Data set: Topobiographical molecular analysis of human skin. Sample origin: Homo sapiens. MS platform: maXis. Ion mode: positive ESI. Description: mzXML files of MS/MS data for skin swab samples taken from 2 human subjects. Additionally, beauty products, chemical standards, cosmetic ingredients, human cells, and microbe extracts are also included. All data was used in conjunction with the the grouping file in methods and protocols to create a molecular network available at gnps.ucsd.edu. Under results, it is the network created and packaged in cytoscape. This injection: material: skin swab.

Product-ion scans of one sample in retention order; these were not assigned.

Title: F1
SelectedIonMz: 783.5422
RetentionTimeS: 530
x: [781.5962,781.4219,781.0912,780.9485,780.5935,780.4626,779.6741,773.0828,772.0905,768.6008,735.5848,663.4385,642.5030,471.3047,442.3063,429.2910,369.1326,367.1375,366.1369,365.1336,338.1092,337.1021,329.2119,284.2614,270.2167,255.2323,233.1541,216.9219,201.1694,185.1304,173.1499,161.1277,149.0596,137.1049,117.0907,115.1105]
relInt: [1955,711,4934,511,3776,666,889,1089,511,1378,511,578,533,822,555,1311,533,756,2644,9999,1888,1244,511,600,533,822,867,555,511,555,1466,555,533,555,800,1689]

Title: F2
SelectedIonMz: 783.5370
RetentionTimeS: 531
x: [781.5941,781.0967,780.6779,780.5908,775.5527,772.5858,749.6611,746.1487,648.3982,647.6086,614.1390,507.3301,468.4514,455.3340,367.1396,366.1377,365.1340,351.2529,343.1622,330.2122,313.2708,309.2872,307.1848,291.2054,269.7205,256.2352,243.2105,239.0889,233.1709,231.1936,227.1061,199.0294,175.1285,173.1521,117.0906,115.1096]
relInt: [2395,6996,817,5039,418,646,418,456,418,418,437,418,456,437,931,1083,9999,456,437,418,456,475,418,418,418,532,418,475,532,703,418,437,817,1178,1103,1141]

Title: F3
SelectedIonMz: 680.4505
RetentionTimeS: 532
x: [665.4668,664.4510,663.4511,495.2649,439.2042,383.1381,366.1382,365.1333,338.1070,337.1024,327.0753,261.1088,251.0415]
relInt: [622,1308,1886,502,1167,1439,2301,9999,1341,6381,861,840,458]

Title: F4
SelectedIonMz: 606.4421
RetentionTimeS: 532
x: [604.5566,604.4879,603.5214,603.4866,601.9173,601.4224,600.9468,600.4344,599.9614,598.9551,598.4554,597.9550,367.1393,366.1400,365.1393,356.7703,347.2179,337.7695,328.7685,327.7619,313.2742,311.2611,302.2116,299.2500,267.1581,261.1059,255.2280,233.1755,231.1991,207.1320,185.1115,175.1358,174.1499,173.1480,117.0893,115.1098]
relInt: [2409,1751,1751,2553,1824,2628,2263,1898,2409,5474,9999,8176,1824,3211,9265,1898,2700,1751,1824,5618,2774,1824,1751,1898,3358,4232,3065,2481,3649,1751,2481,1898,1970,1824,3430,5107]

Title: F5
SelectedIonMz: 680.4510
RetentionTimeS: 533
x: [677.4911,665.4597,664.4562,663.4510,607.3912,495.2686,440.2051,439.1986,384.1394,383.1380,367.1414,366.1353,365.1344,338.1043,337.1045,328.0821,327.0786,301.2101,252.0420,251.0455,147.1134]
relInt: [485,703,1987,5053,1152,788,1139,2291,1103,3454,812,2291,9999,739,3635,497,2242,473,473,412,473]

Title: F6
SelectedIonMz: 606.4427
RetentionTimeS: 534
x: [603.4834,600.9304,600.4302,600.1190,599.4595,598.9511,598.4521,597.9525,423.3625,414.3876,366.1371,365.1321,337.1030,269.7172,267.1518,261.1073,255.2270,233.1757,231.1898,204.1499,174.1540,173.1524,159.1328,117.0903,116.1126,115.1106,99.0793]
relInt: [1661,1366,3357,1070,1623,4024,9853,9999,1513,1070,4024,7121,1477,1771,3986,2399,1292,1218,2731,997,1623,3691,1439,3027,1292,3173,923]

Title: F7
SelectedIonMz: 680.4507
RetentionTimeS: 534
x: [676.5877,665.4571,664.4573,663.4505,663.3696,608.3896,607.3876,551.3232,496.2616,495.2646,441.2075,440.2038,439.2008,384.1424,383.1401,367.1443,366.1385,365.1353,338.1066,337.1028,328.0811,327.0754,323.1869,307.1089,265.1039,261.1629,251.0444,185.1306,151.0031,147.1176,147.0785,119.0835]
relInt: [497,1407,6523,8676,447,629,1274,579,1920,2898,431,1109,3659,2086,6010,662,1987,9999,1159,6821,646,4934,513,414,414,447,1606,414,414,612,431,546]

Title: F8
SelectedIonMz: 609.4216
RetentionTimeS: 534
x: [607.4686,607.4154,606.9678,606.4692,601.4377,600.9370,600.4329,599.9680,599.4589,598.9577,598.4548,597.9511,577.4829,424.3657,423.3654,365.1354,312.2617,311.2158,299.2515,283.2570,270.2197,267.1582,233.1726,231.1919,214.1551,212.1755,183.0966,173.1502,117.0891,115.1099]
relInt: [4450,1438,9999,7545,1032,1591,1692,779,846,1151,2690,1675,592,575,626,863,592,592,508,508,694,1405,1083,1117,965,643,541,1032,626,1201]

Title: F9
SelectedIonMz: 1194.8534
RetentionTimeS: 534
x: [1192.8423,1033.9685,854.6320,839.7830,685.4083,664.4484,606.5113,602.4932,595.3457,580.8193,564.6851,537.3659,535.4840,535.3951,534.4579,531.3981,519.4568,495.2007,432.2749,370.1803,366.1411,365.1450,338.1095,337.0959,336.1820,312.2371,300.1656,289.2382,264.0916,231.1969,176.1398,173.1506,150.1419,130.0718,129.0760,115.1074]
relInt: [6224,5556,4443,4443,4667,4667,4888,4667,4443,4443,5111,5111,4888,8221,4667,9999,4443,4888,5777,4667,4667,5556,4667,8886,4443,4888,4667,5111,4667,8886,6666,8668,5111,6001,5777,6001]

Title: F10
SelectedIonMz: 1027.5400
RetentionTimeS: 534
x: [686.4403,685.4331,366.1378,365.1338]
relInt: [574,1407,2644,9999]

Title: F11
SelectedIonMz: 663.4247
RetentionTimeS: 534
x: [661.5376,661.4803,608.3926,607.3840,582.3536,555.1726,551.3298,523.8660,495.2538,482.3618,447.1115,441.2922,440.2111,439.2062,428.2581,419.3399,392.3169,384.1403,383.1416,373.8732,366.1352,365.1342,362.8572,351.1970,349.2059,337.1029,328.0812,327.0785,311.2910,308.1124,307.1057,284.2651,272.1913,251.0475,135.0757]
relInt: [1986,1418,2057,6030,1348,1348,3050,1418,1774,1348,1348,1348,1418,4044,1418,1348,1348,3619,6030,1418,1560,3831,1348,1348,1206,3902,5463,9999,993,1631,1135,1489,1774,1206,1348]

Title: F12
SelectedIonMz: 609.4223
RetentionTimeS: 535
x: [607.4675,607.4119,606.9686,606.4670,601.4453,600.9285,600.4285,598.9575,598.4523,597.9527,577.4721,482.3748,365.1415,347.2846,311.2226,307.2475,298.7397,294.1782,290.7301,290.2418,289.2355,270.2249,267.1506,233.1735,231.1936,221.1563,175.1330,174.1550,173.1538,159.1177,117.0890,115.1103]
relInt: [3820,786,9999,7460,759,689,1778,869,2550,2688,414,414,414,496,414,414,662,414,414,538,676,565,483,676,1406,414,455,634,2371,551,1517,896]

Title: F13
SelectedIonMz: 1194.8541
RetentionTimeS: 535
x: [1178.9052,1177.9974,899.6317,814.7090,721.5204,686.4421,685.4451,647.4265,619.5179,611.4272,601.4777,572.3312,540.3896,535.4070,531.4438,530.4863,499.3371,495.2847,476.3765,399.2265,371.1219,370.1612,365.1365,357.9694,337.0866,309.2674,231.1870,193.1221,186.9094,173.1550,164.0864,119.0857,117.0903,115.1128,102.1021,91.0538]
relInt: [3332,3174,3174,3174,3491,5393,3174,3332,3649,4601,3807,4126,3332,3966,4285,4601,3649,3649,3332,3174,3332,3332,5552,3807,3174,3649,3016,3174,3332,6189,3332,3491,6031,9999,3649,3174]

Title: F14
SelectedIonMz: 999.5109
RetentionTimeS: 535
x: [686.4423,685.4375,496.2686,339.1103,338.1064,337.1029]
relInt: [1140,1715,616,490,2280,9999]

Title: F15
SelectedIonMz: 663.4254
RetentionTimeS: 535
x: [661.6140,661.4998,647.5378,609.3871,608.3940,607.3890,552.3325,551.3256,441.2167,440.2097,439.2001,384.1475,383.9934,383.1374,365.1337,364.1839,357.2888,337.0976,328.0753,327.0760,320.2449,304.2404,292.1596,283.2593,261.1075,255.2337,251.0403,227.1301,209.1111,186.1220,173.1289,159.1227,155.0760,149.1351,147.1170,105.0698]
relInt: [962,1506,962,1924,2344,6232,1381,1799,962,1297,3347,2175,962,5397,1255,920,1046,1757,1674,9999,1046,1004,920,1297,878,1297,3096,878,878,920,878,1172,962,1255,1004,1339]

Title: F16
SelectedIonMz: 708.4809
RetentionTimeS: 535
x: [664.4532,663.4510,495.2651,440.2070,439.2011,384.1434,383.1383,367.1387,366.1377,365.1341,327.0759]
relInt: [913,2070,799,497,2127,701,1198,489,2885,9999,636]

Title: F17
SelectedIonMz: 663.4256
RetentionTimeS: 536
x: [661.4948,650.7642,609.3924,608.3913,607.3928,603.4888,552.3314,551.3268,496.2761,495.2613,468.7395,441.2075,440.2051,439.2000,411.3455,384.1396,383.1398,378.8136,365.1368,353.0754,337.0974,328.0811,327.0761,325.1953,307.2020,307.1010,296.2618,279.2259,263.1295,251.0439,233.0740,207.1377,183.1422,181.1566,147.1137,133.0957]
relInt: [1236,632,2070,1667,5808,776,1408,1380,661,1149,661,661,2875,2673,833,920,6753,690,920,632,833,2070,9999,632,661,1035,632,632,747,2299,632,661,690,747,690,690]

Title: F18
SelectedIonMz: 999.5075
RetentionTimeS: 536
x: [686.4367,685.4338,339.1065,338.1060,337.1026]
relInt: [774,1333,565,1549,9999]

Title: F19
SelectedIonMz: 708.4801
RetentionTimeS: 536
x: [664.4515,663.4503,607.4054,607.3719,551.3258,496.2772,495.2667,440.2018,439.2016,384.1459,383.1385,367.1390,366.1373,365.1335,363.1701,328.0850,327.0749,251.0493]
relInt: [1034,3642,717,428,496,1007,1186,911,3061,759,2773,635,3213,9999,469,717,704,524]

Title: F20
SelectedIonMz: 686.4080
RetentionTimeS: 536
x: [684.6235,684.0027,682.5787,682.5267,666.4617,665.5605,665.4611,603.4890,601.4763,574.4722,553.3297,524.3072,497.2598,451.2068,448.3310,441.2021,440.2075,435.3845,412.8065,405.3153,366.1441,363.1562,350.2288,327.2813,319.2245,280.1635,267.1565,253.2139,247.1202,235.1304,222.1566,159.1151,147.1121,137.0910,130.0921,119.0834]
relInt: [8711,3387,5968,3871,5806,3547,9999,4193,4031,3547,3709,4193,3709,3547,3387,5643,4837,3547,3387,3709,3547,4193,5321,3387,3709,3547,3387,3547,3225,3387,3225,3225,3387,3709,3387,3225]

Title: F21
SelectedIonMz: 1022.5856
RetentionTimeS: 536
x: [685.4387,664.4492,663.4521,608.3919,607.3890,552.3227,551.3274,496.2665,495.2650,439.2006,366.1369,365.1344,343.1512,184.8871]
relInt: [1208,1965,3093,451,406,460,1831,1595,3606,784,992,9999,568,568]

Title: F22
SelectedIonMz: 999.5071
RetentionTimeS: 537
x: [686.4418,685.4372,339.1107,338.1062,337.1029]
relInt: [528,1008,539,1472,9999]

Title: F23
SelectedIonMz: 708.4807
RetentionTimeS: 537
x: [706.6035,665.4689,664.4561,663.4514,607.3882,551.3256,496.2694,495.2648,440.2078,439.2022,384.1423,383.1380,367.1347,366.1372,365.1350,328.0811,327.0753,307.1112,233.0817]
relInt: [416,924,1952,2783,508,462,623,1398,1189,3059,831,3579,531,2470,9999,669,1571,473,404]

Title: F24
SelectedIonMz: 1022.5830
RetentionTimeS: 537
x: [685.4355,665.4633,664.4556,663.4526,551.3276,497.2759,496.2672,495.2648,440.2023,439.2046,366.1349,365.1349,163.0748,123.1178]
relInt: [1168,474,1752,3015,876,418,552,2651,639,1405,797,9999,734,418]

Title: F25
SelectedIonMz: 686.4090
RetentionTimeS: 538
x: [684.6254,683.5718,683.5167,667.4643,666.4567,665.4572,630.5409,609.3969,605.4598,603.4958,474.3610,435.3683,384.1460,378.2995,372.9704,365.1349,359.2571,359.1931,349.2698,347.0959,327.0838,325.3028,323.1370,300.2863,290.7227,269.1201,267.1538,262.1921,261.1887,243.1734,233.1746,201.1105,176.1609,137.0888,117.0873,107.9636]
relInt: [9999,6573,3835,7942,5343,9863,3150,4795,3287,4519,4110,3426,4519,3014,2876,5752,3835,3014,2876,3287,3287,2876,5204,3014,3562,3426,3014,3835,2876,3562,3287,2876,3562,3426,4659,6573]

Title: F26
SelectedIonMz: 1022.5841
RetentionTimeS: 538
x: [686.4415,685.4371,665.4637,664.4536,663.4540,607.3851,552.3253,551.3251,496.2684,495.2623,440.2043,439.1996,383.1395,366.1363,365.1355,361.1929,343.1502,163.0723,105.0309]
relInt: [712,1560,450,1832,3152,461,691,1487,1706,3706,586,1539,450,1843,9999,408,775,837,440]

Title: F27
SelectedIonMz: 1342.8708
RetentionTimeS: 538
x: [1326.9124,1325.9071,1253.5859,880.3972,799.8417,747.4856,686.4401,685.4316,681.4781,680.4786,677.5760,677.5105,677.4564,665.4606,664.4575,663.4519,659.5532,609.3995,608.3980,607.3904,553.3350,552.3350,551.3252,497.3799,496.2689,495.2632,439.2065,393.2114,392.3524,337.1013,309.2792,281.1730,259.1428,236.2355,169.1005,111.0783]
relInt: [923,1003,580,580,660,580,1636,7782,3086,2798,897,554,660,765,3403,6171,554,738,2822,9999,844,3352,6518,554,2110,3193,580,554,554,1372,554,607,607,712,580,554]

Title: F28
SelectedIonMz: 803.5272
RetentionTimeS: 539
x: [801.5931,745.5414,741.5297,734.4990,733.4989,641.5453,634.9072,625.3799,600.4655,551.3307,533.4587,496.2719,495.2664,491.9194,482.3710,439.1975,365.1368,339.1122,337.1028,331.1381,297.2521,283.2664,277.2002,269.1040,262.1988,262.1054,253.0661,222.8866,149.1328,142.1166,141.1119,139.0489,137.0912,113.0842,112.0882,98.0727]
relInt: [876,1131,767,767,1350,1167,803,912,985,1313,803,1022,2590,949,803,1022,1496,1058,1387,839,912,1423,876,876,839,767,767,876,767,1095,9999,1131,767,803,1387,876]

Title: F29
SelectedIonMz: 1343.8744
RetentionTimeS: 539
x: [1326.8979,1325.8895,998.5667,688.4443,686.4366,685.5750,685.4345,683.4839,681.4786,680.4825,678.5527,677.5118,665.4554,664.4573,663.4537,649.4523,611.9295,610.4058,609.4011,608.3940,607.3905,604.3692,553.3318,552.3287,551.3306,506.1894,496.2687,495.2682,484.2461,319.1682,309.2724,247.0925,218.1599,204.1132,171.0764,128.1090]
relInt: [1180,778,617,751,2680,938,9999,804,1072,3967,590,643,858,4021,7909,643,697,858,1983,2467,7665,590,858,3110,6757,670,1313,1689,617,670,858,590,563,617,670,643]

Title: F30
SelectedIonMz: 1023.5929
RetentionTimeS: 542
x: [686.4383,685.4299,664.4526,663.4501,551.3222,496.2628,495.2672,439.2009,366.1350,365.1342,163.0755]
relInt: [751,879,1016,1775,862,913,1698,486,1501,9999,461]

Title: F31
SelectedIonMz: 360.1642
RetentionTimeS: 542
x: [164.0772,163.0740,105.0324]
relInt: [1670,9999,1887]

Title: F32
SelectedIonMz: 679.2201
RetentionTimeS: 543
x: [665.4582,664.4563,663.4514,607.3856,495.2650,440.2050,439.2020,384.1394,383.1394,367.1357,366.1355,365.1340,339.1085,338.1069,337.1013,327.0772,283.2660,251.0412]
relInt: [1198,2903,5165,424,1322,816,3916,1074,3274,537,2851,9999,558,1136,4226,1198,589,868]

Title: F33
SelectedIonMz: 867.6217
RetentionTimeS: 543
x: [865.6951,865.6303,865.5775,864.7294,859.8066,802.2551,793.5704,760.4395,608.3339,604.4808,561.4815,561.3967,549.4813,537.3204,528.4969,522.2198,509.3022,480.3638,398.3292,371.2367,366.1381,365.1374,347.2845,337.1632,311.2120,310.2830,309.2681,283.2615,255.2326,233.1651,231.1943,203.1596,175.1299,173.1510,116.1147,115.1136]
relInt: [5159,4375,4063,5159,3906,3282,3593,3282,3593,3282,3906,5781,4375,3906,3593,3593,4375,3282,4845,3750,5000,9999,4063,3282,3906,3438,7186,3906,6409,6563,6877,3593,6409,8749,3282,9063]

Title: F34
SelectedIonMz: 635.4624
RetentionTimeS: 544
x: [633.5428,633.4679,632.5287,631.7582,629.4536,627.9831,627.4777,626.9739,603.5394,595.4901,551.4676,540.4257,449.3430,340.2985,338.1047,337.1037,317.1884,313.2667,293.1726,284.2612,283.2609,281.2491,272.7027,269.2435,241.2050,233.1744,229.1927,204.1467,201.1664,173.1522,173.0946,153.0890,117.0935]
relInt: [4147,4147,4797,1871,2196,2032,9999,9025,2114,1951,2032,1871,1871,2114,1789,3902,1951,1871,2846,2764,7075,1871,2032,1789,2032,1871,2032,2276,1951,7075,2114,2276,3660]

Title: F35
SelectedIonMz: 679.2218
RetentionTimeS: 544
x: [677.5568,677.4667,665.4608,664.4576,663.4522,608.3927,607.3948,495.2643,440.2013,439.1995,390.2946,383.1383,367.1392,366.1354,365.1345,338.1055,337.1023,327.0745,283.2611,251.0453]
relInt: [411,423,411,1554,3073,468,503,640,423,1440,411,2251,823,2741,9999,480,4970,1588,537,400]

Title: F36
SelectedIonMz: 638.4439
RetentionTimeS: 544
x: [636.4873,635.9898,635.5558,635.4883,629.5038,629.4543,628.4843,627.9648,627.4774,626.9750,622.4133,520.5756,405.3307,365.1341,361.9255,353.2187,339.2821,337.1025,331.2239,327.7450,325.1953,308.2444,298.7383,293.1726,285.1065,261.2427,257.2127,255.1443,241.1989,233.1721,211.0905,195.1383,173.1493,117.0894,115.1113,115.0757]
relInt: [6096,9999,2347,7953,833,1666,1894,1628,4203,3331,833,1552,1136,1212,833,833,1743,1401,833,909,2272,833,909,1325,985,1060,833,909,1174,1628,1514,871,1856,909,1894,947]

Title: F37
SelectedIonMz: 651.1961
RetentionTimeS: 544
x: [649.5446,649.4884,573.4267,366.1408,338.1057,337.1023,335.2184,261.1095]
relInt: [823,696,443,456,2418,9999,443,456]

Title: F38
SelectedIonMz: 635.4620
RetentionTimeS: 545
x: [633.5436,632.5883,630.4600,629.9583,629.5717,629.4503,628.4699,627.9744,627.4814,626.9760,424.8372,365.1312,359.7692,338.1013,337.1030,327.7611,325.2065,315.0676,289.2333,284.2644,283.2610,270.7202,257.1714,233.1732,231.1960,214.1555,173.1523,163.0716,157.1201,117.0906,115.1111]
relInt: [2572,1365,1429,1682,762,1111,762,1968,5461,9999,984,952,825,889,3968,794,1048,825,1080,2413,1175,857,857,1206,1429,794,3142,1397,1080,1143,1397]

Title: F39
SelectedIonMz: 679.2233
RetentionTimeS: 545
x: [664.4460,663.4521,495.2646,439.1969,384.1471,383.1382,366.1392,365.1343,338.1055,337.1024,327.0735,283.2588]
relInt: [743,2539,526,446,412,938,2998,9999,1625,5126,675,629]

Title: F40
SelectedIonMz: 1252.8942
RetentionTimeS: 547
x: [1250.8872,1204.9674,1190.5181,802.6665,775.5748,699.5701,689.4915,677.4568,670.5640,642.5742,603.4930,593.4658,581.5142,563.4667,551.3187,549.3277,503.9458,503.0625,397.3696,396.3715,371.7886,369.2246,365.1415,349.8086,307.2545,306.9131,305.1601,289.2342,231.1897,203.0832,173.1542,162.9119,127.1453,115.1100,107.9657,107.0812]
relInt: [5861,7582,7238,7932,8275,6552,9656,7238,5861,7238,5515,6205,6895,6895,5861,6552,6552,6895,6895,7582,7582,7238,8275,6552,7932,7582,6895,6895,7932,6895,5515,9999,9999,8619,7932,6895]
